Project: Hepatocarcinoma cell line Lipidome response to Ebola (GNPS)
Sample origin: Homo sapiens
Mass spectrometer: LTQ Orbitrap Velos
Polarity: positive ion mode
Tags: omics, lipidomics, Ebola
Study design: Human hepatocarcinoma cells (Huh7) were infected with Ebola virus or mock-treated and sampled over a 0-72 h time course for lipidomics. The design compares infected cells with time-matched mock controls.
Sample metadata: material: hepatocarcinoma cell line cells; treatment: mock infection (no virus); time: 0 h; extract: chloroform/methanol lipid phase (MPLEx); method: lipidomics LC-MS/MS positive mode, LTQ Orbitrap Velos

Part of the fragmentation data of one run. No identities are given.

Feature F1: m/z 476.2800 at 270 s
(111.0229 68)
(113.1371 120)
(123.0991 114)
(157.0851 122)
(181.1912 68)
(329.2900 67)
(346.3255 142)
(399.2490 83)
(413.3215 54)
(425.2365 68)
(441.2209 213)
(457.3140 106)
(458.3405 184)
(459.2343 999)

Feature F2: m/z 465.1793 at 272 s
(331.1866 48)
(377.1152 26)
(387.2129 623)
(409.1823 218)
(433.1952 999)
(433.8576 21)

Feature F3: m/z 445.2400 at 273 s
(255.1894 107)
(313.1579 118)
(347.0743 112)
(357.2013 130)
(385.1877 210)
(399.2680 294)
(401.2856 97)
(409.3600 108)
(410.3397 147)
(426.4300 162)
(427.2876 999)
(428.2805 800)
(429.2032 352)
(436.7128 571)

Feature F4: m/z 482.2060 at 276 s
(237.1183 63)
(309.1793 49)
(352.1989 55)
(381.1952 89)
(393.2730 50)
(407.3009 51)
(421.4075 90)
(422.3006 70)
(424.2787 50)
(446.4634 83)
(447.3463 97)
(463.2977 257)
(464.4370 414)
(465.2517 999)

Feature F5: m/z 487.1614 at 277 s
(209.0612 122)
(253.1422 113)
(299.3001 93)
(355.1113 125)
(357.2571 195)
(399.1527 168)
(413.3344 104)
(427.3081 162)
(429.1920 96)
(431.2247 577)
(451.3499 123)
(468.4613 242)
(469.3351 999)
(470.2994 388)

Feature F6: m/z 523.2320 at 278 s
(281.2937 105)
(337.2810 109)
(365.1741 114)
(393.3091 230)
(423.3566 87)
(425.1989 129)
(435.1324 108)
(461.3706 88)
(463.3629 128)
(465.2396 999)
(477.4279 85)
(487.4526 88)
(504.3177 178)
(505.3616 800)

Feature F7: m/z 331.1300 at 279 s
(83.0611 95)
(101.1266 37)
(175.0113 634)
(181.0675 78)
(227.0667 80)
(231.0722 363)
(275.0617 999)
(285.3345 21)
(301.1926 24)
(313.2037 128)
(314.2062 30)

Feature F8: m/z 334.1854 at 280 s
(97.1282 300)
(99.0514 230)
(101.1111 321)
(113.1540 258)
(115.0928 222)
(123.1034 157)
(149.1440 154)
(155.1267 146)
(157.0109 186)
(167.1318 168)
(169.1279 276)
(171.1732 326)
(316.1487 626)
(317.2567 999)

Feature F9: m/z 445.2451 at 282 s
(209.2180 141)
(211.2095 126)
(282.1248 138)
(381.7425 133)
(385.1897 183)
(387.3884 218)
(403.4884 121)
(409.2541 262)
(410.2589 359)
(426.8077 342)
(427.4467 999)
(428.3521 459)
(429.2235 271)
(436.8825 103)

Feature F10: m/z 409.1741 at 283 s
(123.0560 96)
(223.1439 63)
(237.1002 125)
(251.1424 67)
(279.2785 117)
(295.1662 88)
(309.2106 69)
(321.2785 75)
(349.1962 219)
(351.2614 93)
(363.2530 126)
(373.2553 188)
(390.3723 213)
(391.2460 999)

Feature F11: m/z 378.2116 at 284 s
(95.1252 238)
(97.1177 448)
(99.0411 711)
(111.1051 289)
(113.0146 467)
(115.0829 525)
(123.0466 376)
(141.1184 280)
(155.0700 238)
(157.1307 248)
(248.1158 544)
(289.2997 142)
(360.4045 892)
(361.1845 999)

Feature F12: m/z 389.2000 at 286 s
(175.0152 26)
(176.0190 26)
(177.0201 29)
(232.0797 20)
(233.0820 20)
(276.0712 21)
(277.0722 35)
(332.1337 325)
(333.1361 999)
(389.1970 377)
